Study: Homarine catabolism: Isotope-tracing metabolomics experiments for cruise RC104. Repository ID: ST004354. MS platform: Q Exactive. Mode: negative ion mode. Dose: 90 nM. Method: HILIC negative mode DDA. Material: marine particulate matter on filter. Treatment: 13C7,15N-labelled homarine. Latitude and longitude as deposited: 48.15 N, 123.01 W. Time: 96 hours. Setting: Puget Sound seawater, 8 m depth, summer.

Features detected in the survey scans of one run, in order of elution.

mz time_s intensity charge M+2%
112.015 260 3.2e4 - -
188.897 260 2.6e4 - -
156.942 260 1.4e4 - -
61.017 261 5.2e4 - -
138.066 261 2.7e4 - -
248.114 261 1.8e4 - -
211.786 261 1.6e4 - -
178.026 261 1.4e4 - -
138.940 261 1.4e4 - -
61.001 263 1.1e5 - -
123.027 264 2.2e4 - -
121.028 264 2.0e4 - -
69.033 264 1.4e4 - -
61.998 265 3.0e4 - -
185.012 266 2.2e4 - -
164.001 266 1.4e4 - -
61.115 268 7.7e4 - -
107.043 268 5.3e4 - -
61.017 269 8.9e4 - -
105.044 269 7.3e4 - -
121.051 269 4.9e4 - -
130.040 269 4.6e4 - -
111.007 270 1.9e4 - -
103.039 270 1.8e4 - -
72.992 272 2.5e4 - -
88.011 272 1.7e4 - -
272.018 272 1.5e4 - -
173.044 273 5.1e4 - -
76.987 273 1.5e4 - -
61.001 274 1.1e5 - -
133.051 274 8.7e4 - -
163.061 274 8.4e4 - -
122.035 274 7.6e4 - -
136.050 274 7.4e4 - -
148.050 274 7.4e4 - -
131.035 274 6.6e4 - -
171.067 274 4.9e4 - -
95.024 274 4.6e4 - -
147.067 274 4.4e4 - -
159.067 274 3.8e4 - -
121.039 274 3.8e4 - -
177.077 274 3.6e4 - -
149.046 274 3.4e4 - -
66.008 274 3.4e4 - -
189.077 274 3.2e4 - -
135.066 274 3.0e4 - -
175.062 274 2.9e4 - -
202.074 274 2.5e4 - -
113.034 274 1.7e4 - -
152.045 274 1.7e4 - -
161.082 274 1.5e4 - -
128.034 274 1.4e4 - -
156.995 274 1.4e4 - -
141.000 276 7.4e4 - -
99.007 276 4.2e4 - -
211.279 276 2.9e4 - -
169.928 276 2.5e4 - -
213.011 277 2.7e4 - -
457.138 278 2.9e4 - -
146.096 278 2.4e4 - -
100.003 280 1.8e4 - -
182.930 281 1.5e4 - -
185.082 281 1.5e4 - -
187.060 282 3.3e4 - -
204.912 282 3.1e4 - -
139.006 282 2.3e4 - -
201.076 282 1.5e4 - -
115.039 284 1.0e5 - -
187.024 284 6.4e4 - -
61.017 285 9.6e4 - -
152.038 285 5.0e4 - -
212.236 285 2.6e4 - -
281.248 285 2.0e4 - -
207.087 285 2.0e4 - -
63.991 285 1.7e4 - -
294.903 286 1.6e4 - -
171.102 286 1.4e4 - -
212.132 288 3.6e4 - -
132.867 288 1.5e4 - -
61.115 290 5.3e4 - -
228.069 290 2.3e4 - -
121.028 290 2.1e4 - -
236.124 290 1.6e4 - -
61.026 292 1.8e4 - -
61.003 292 1.7e4 - -
61.115 294 6.9e4 - -
211.279 294 4.2e4 - -
95.979 296 1.1e5 - -
90.970 297 4.8e4 - -
61.001 298 1.1e5 - -
238.127 298 1.9e4 - -
302.025 300 3.0e4 - -
103.998 300 1.5e4 - -
117.054 301 1.5e4 - -
218.008 301 1.4e4 - -
145.051 302 3.9e4 - -
114.018 302 3.0e4 - -
212.123 302 1.6e4 - -
329.085 302 1.4e4 - -
93.008 303 1.7e4 - -
135.043 305 9.2e4 1 -
212.016 305 3.9e4 - -
211.787 305 1.5e4 - -
133.051 306 2.9e4 - -
61.026 306 2.0e4 - -
125.059 306 1.9e4 - -
244.905 307 1.5e4 - -
261.959 309 2.8e4 - -
217.835 309 2.0e4 - -
61.115 310 8.2e4 - -
188.905 310 3.5e4 - -
258.146 311 2.3e4 - -
177.077 311 1.7e4 - -
149.046 311 1.3e4 - -
61.017 313 6.5e4 - -
211.882 313 2.5e4 - -
207.944 313 1.8e4 - -
215.099 313 1.4e4 - -
61.004 313 1.3e4 - -
82.028 314 9.6e4 - -
145.051 314 8.1e4 - -
111.055 314 6.2e4 - -
136.050 314 6.2e4 - -
130.040 314 4.7e4 - -
110.035 314 4.7e4 - -
138.066 314 4.2e4 - -
133.051 314 4.2e4 - -
96.055 314 3.9e4 - -
159.066 314 3.6e4 - -
97.039 314 3.5e4 - -
157.051 314 3.3e4 - -
131.035 314 3.3e4 - -
108.019 314 2.8e4 - -
186.078 314 2.6e4 - -
162.066 314 2.3e4 - -
107.037 314 1.8e4 - -
175.062 314 1.7e4 - -
211.279 315 4.2e4 - -
61.026 315 1.8e4 - -
61.017 316 8.6e4 - -
211.912 316 3.5e4 - -
129.018 317 3.5e4 - -
93.000 317 3.2e4 - -
61.006 317 1.6e4 - -
248.893 319 3.7e4 - -
212.132 319 3.5e4 - -
318.737 319 1.8e4 - -
225.926 319 1.6e4 - -
61.115 320 9.3e4 - -
143.107 320 4.6e4 - -
231.943 320 3.6e4 - -
186.905 320 2.3e4 - -
251.822 320 2.1e4 - -
76.990 320 1.6e4 - -
243.899 322 5.7e4 - -
316.739 322 3.1e4 - -
316.921 322 2.4e4 - -
235.953 322 1.9e4 - -
401.898 322 1.6e4 - -
210.946 322 1.6e4 - -
74.023 322 1.5e4 - -
161.913 323 3.1e4 - -
241.898 323 2.8e4 - -
250.891 323 1.5e4 - -
181.937 324 3.2e4 - -
273.076 324 2.2e4 - -
62.013 324 1.5e4 - -
61.978 326 2.6e4 - -
164.963 326 1.9e4 - -
61.027 326 1.6e4 - -
61.004 326 1.4e4 - -
73.028 327 8.1e4 - -
61.036 327 4.5e4 - -
162.939 327 1.7e4 - -
123.697 327 1.4e4 - -
61.017 328 6.0e4 - -
212.874 328 5.9e4 - -
211.279 328 5.7e4 - -
101.979 328 3.5e4 - -
61.961 328 1.9e4 - -
212.236 328 1.6e4 - -
207.066 329 3.2e4 - -
167.952 329 1.5e4 - -
131.070 329 1.5e4 - -
158.955 329 1.4e4 - -
318.737 329 1.4e4 - -
210.946 329 1.4e4 - -
103.039 329 1.4e4 - -
160.953 329 1.3e4 - -
212.018 330 4.0e4 - -
245.894 330 3.1e4 - -
121.028 330 2.6e4 - -
188.059 330 1.8e4 - -
236.124 330 1.5e4 - -
252.930 332 1.9e4 - -
173.082 332 1.8e4 - -
92.024 333 8.9e4 - -
145.051 333 8.1e4 - -
65.013 333 5.7e4 - -
107.043 333 5.0e4 - -
